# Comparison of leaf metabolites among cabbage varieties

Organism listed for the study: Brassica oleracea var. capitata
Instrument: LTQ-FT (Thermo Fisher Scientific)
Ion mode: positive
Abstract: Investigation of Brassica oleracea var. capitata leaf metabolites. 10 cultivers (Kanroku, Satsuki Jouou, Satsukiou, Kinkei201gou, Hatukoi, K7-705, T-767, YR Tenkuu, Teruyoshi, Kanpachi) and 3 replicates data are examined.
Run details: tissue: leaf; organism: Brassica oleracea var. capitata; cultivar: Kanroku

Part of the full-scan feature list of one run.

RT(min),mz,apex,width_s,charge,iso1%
29.33,1119.766,9.2e3,30,-,-
29.37,308.000,1.8e4,13,-,-
29.37,1101.768,5.9e3,16,-,-
29.40,224.185,1.6e4,24,-,-
29.45,381.035,3.0e4,13,-,-
29.45,812.419,1.3e4,20,-,-
29.48,235.186,6.8e3,26,-,-
29.54,266.232,4.6e4,73,1,11
29.54,1123.596,1.5e4,57,-,-
29.54,811.440,9.4e3,38,-,-
29.58,199.029,1.3e4,82,-,-
29.58,142.097,1.1e4,36,-,-
29.58,198.185,9.9e3,13,-,-
29.58,833.517,8.6e3,31,-,-
29.66,664.490,1.0e4,21,-,-
29.69,1104.701,1.2e4,34,-,-
29.69,609.150,5.3e3,15,-,-
29.73,309.997,1.8e4,157,-,-
29.73,142.097,1.1e4,8,-,-
29.76,1123.719,8.3e3,24,-,-
29.76,551.330,4.9e3,15,-,-
29.79,551.853,1.9e4,42,-,-
29.82,382.029,2.2e4,29,-,-
29.82,249.206,1.5e4,11,-,-
29.87,811.401,2.9e4,48,-,-
29.87,241.074,1.3e4,44,-,-
29.91,198.185,1.1e4,69,-,-
29.91,391.284,9.7e3,34,-,-
29.94,610.274,2.0e4,13,-,-
29.94,612.289,1.1e4,53,-,-
29.97,223.471,1.0e4,17,-,-
29.97,695.464,1.0e4,49,-,-
30.00,469.347,7.7e3,30,-,-
30.07,224.185,1.7e4,13,-,-
30.07,609.233,1.1e4,24,-,-
30.07,640.286,1.0e4,29,-,-
30.07,1119.765,7.0e3,31,-,-
30.12,308.000,2.1e4,69,-,-
30.12,811.902,1.4e4,58,-,-
30.12,1141.656,9.9e3,36,-,-
30.12,579.270,6.9e3,13,-,-
30.15,629.260,2.3e4,8,-,-
30.15,142.097,9.5e3,29,-,-
30.15,540.957,6.2e3,38,-,-
30.15,1120.652,6.2e3,34,-,-
30.18,610.295,1.2e4,24,-,-
30.22,611.263,7.2e3,36,-,-
30.25,434.202,2.5e4,11,-,-
30.28,223.469,1.5e4,55,-,-
30.28,540.604,1.2e4,28,-,-
30.28,726.345,9.4e3,21,-,-
30.33,382.029,2.3e4,27,-,-
30.33,224.185,1.4e4,46,-,-
30.37,249.206,1.5e4,42,-,-
30.37,379.043,9.5e3,19,-,-
30.37,819.415,8.1e3,22,-,-
30.37,810.954,8.0e3,47,-,-
30.37,239.212,7.9e3,34,-,-
30.40,1495.842,1.7e4,100,-,-
30.40,223.466,7.7e3,17,-,-
30.43,266.232,4.4e4,18,-,-
30.43,810.874,4.4e4,1487,-,-
30.43,1123.719,1.0e4,38,-,-
30.46,1124.597,1.1e4,59,-,-
30.46,1118.797,7.3e3,18,-,-
30.50,610.260,2.6e4,1049,-,-
30.53,540.927,8.5e3,61,-,-
30.57,811.919,3.9e4,790,-,-
30.57,559.341,7.3e3,27,-,-
30.61,224.185,1.5e4,21,-,-
30.61,142.097,1.2e4,12,-,-
30.61,1102.622,1.1e4,180,-,-
30.61,811.878,7.7e3,57,-,-
30.64,495.114,2.2e4,25,-,-
30.64,812.417,1.2e4,38,-,-
30.67,266.232,4.7e4,27,-,-
30.67,563.279,3.1e4,6,-,-
30.67,613.211,9.4e3,26,-,-
30.67,1119.764,7.0e3,19,-,-
30.70,382.029,2.2e4,19,-,-
30.70,249.206,1.5e4,9,-,-
30.77,381.035,3.3e4,29,-,-
30.77,199.029,1.1e4,9,-,-
30.82,142.097,9.3e3,17,-,-
30.85,377.047,9.3e3,34,-,-
30.85,1123.719,8.9e3,20,-,-
30.88,612.289,1.2e4,56,-,-
30.88,611.262,6.7e3,22,-,-
30.88,540.604,6.1e3,13,-,-
30.92,266.227,8.1e3,20,-,-
30.92,810.208,5.2e3,13,-,-
30.95,249.206,1.7e4,15,-,-
30.95,1146.751,1.1e4,65,-,-
30.95,1104.703,1.1e4,23,-,-
30.95,195.087,7.9e3,13,-,-
30.98,224.185,1.7e4,31,-,-
30.98,380.038,1.6e4,18,-,-
30.98,811.441,1.0e4,11,-,-
30.98,142.097,9.9e3,17,-,-
31.03,244.191,4.4e4,9,-,-
31.03,551.351,2.6e4,19,-,-
31.03,241.074,1.3e4,49,-,-
31.03,235.185,6.6e3,26,-,-
31.06,1118.791,6.7e3,13,-,-
31.09,1118.765,1.2e4,73,-,-
31.13,381.035,3.0e4,8,-,-
31.13,249.206,1.8e4,10,-,-
31.13,540.604,1.2e4,21,-,-
31.22,541.281,3.6e4,60,-,-
31.22,693.449,8.8e3,23,-,-
31.22,377.048,5.5e3,15,-,-
31.27,266.232,4.2e4,25,-,-
31.27,811.901,1.3e4,45,-,-
31.30,608.267,1.2e4,15,-,-
31.30,540.927,9.8e3,19,-,-
31.34,308.000,1.8e4,31,-,-
31.34,377.032,1.6e4,275,-,-
31.34,223.468,1.2e4,48,-,-
31.34,540.621,9.0e3,21,-,-
31.34,199.029,8.8e3,48,-,-
31.37,1123.718,8.7e3,24,-,-
31.40,382.029,2.5e4,36,-,-
31.40,812.415,1.3e4,16,-,-
31.44,540.593,1.1e4,184,-,-
31.44,811.878,1.1e4,32,-,-
31.44,834.407,9.8e3,26,-,-
31.44,207.159,4.8e3,10,-,-
31.47,1495.854,1.3e4,12,-,-
31.50,378.040,4.7e4,14,-,-
31.50,249.206,1.7e4,30,-,-
31.50,198.185,9.1e3,16,-,-
31.53,381.035,3.0e4,32,-,-
31.53,626.278,9.3e3,35,-,-
31.56,266.232,4.5e4,70,-,-
31.60,612.288,1.1e4,31,-,-
31.63,540.939,1.3e4,10,-,-
31.63,728.366,9.0e3,21,-,-
31.66,610.296,1.2e4,16,-,-
31.66,379.044,7.6e3,25,-,-
31.66,609.110,5.4e3,12,-,-
31.69,309.997,1.6e4,25,-,-
31.69,1146.753,1.2e4,33,-,-
31.69,1101.736,9.2e3,12,-,-
31.72,249.206,1.5e4,18,-,-
31.72,239.211,9.5e3,21,-,-
31.76,267.236,7.7e3,20,-,-
31.82,142.097,9.9e3,16,-,-
31.82,727.379,6.4e3,16,-,-
31.86,381.035,3.2e4,14,-,-
31.86,493.117,1.7e4,105,-,-
31.86,608.267,1.1e4,18,-,-
31.86,1126.689,1.1e4,29,-,-
31.86,470.342,6.9e3,16,-,-
31.86,609.318,5.7e3,27,-,-
31.92,198.185,1.1e4,20,-,-
31.92,1147.758,9.6e3,14,-,-
31.95,469.339,1.1e4,214,-,-
31.95,469.347,7.7e3,16,-,-
31.95,559.342,6.5e3,16,-,-
31.99,1119.767,1.2e4,21,-,-
31.99,1104.704,1.2e4,81,-,-
31.99,709.481,9.7e3,27,-,-
31.99,1123.719,9.2e3,47,-,-
31.99,142.097,9.1e3,12,-,-
31.99,811.440,8.2e3,43,-,-
32.02,378.040,4.5e4,18,-,-
32.02,308.000,2.2e4,65,-,-
32.02,376.020,6.8e3,52,-,-
32.05,811.902,1.6e4,35,-,-
32.05,1495.857,1.3e4,39,-,-
32.08,382.029,2.7e4,21,-,-
32.08,391.283,7.7e3,29,-,-
32.15,926.468,3.5e4,10,-,-
32.15,381.035,3.0e4,16,-,-
32.18,931.429,2.8e4,10,-,-
32.18,495.114,2.1e4,27,-,-
32.18,224.185,1.6e4,13,-,-
32.18,1124.601,1.2e4,23,-,-
32.18,1120.650,8.3e3,35,-,-
32.21,540.604,9.4e3,56,-,-
32.24,223.470,9.1e3,14,-,-
32.28,308.000,1.6e4,35,-,-
32.31,610.273,2.4e4,89,-,-
32.31,249.206,1.4e4,14,-,-
32.34,726.379,9.0e3,19,-,-
32.34,379.044,8.4e3,23,-,-
32.38,381.035,3.5e4,25,-,-
32.41,343.295,2.6e4,10,-,-
32.41,198.185,9.2e3,15,-,-
32.41,810.954,9.0e3,85,-,-
32.53,224.185,1.6e4,17,-,-
32.53,315.093,1.4e4,99,-,-
32.53,833.518,1.1e4,87,-,-
32.57,249.206,1.6e4,11,-,-
32.57,223.470,1.1e4,27,-,-
32.60,695.464,1.3e4,15,-,-
32.60,235.185,9.4e3,17,-,-
32.60,239.212,7.4e3,35,-,-
32.63,708.467,8.6e3,12,-,-
32.66,810.954,8.7e3,16,-,-
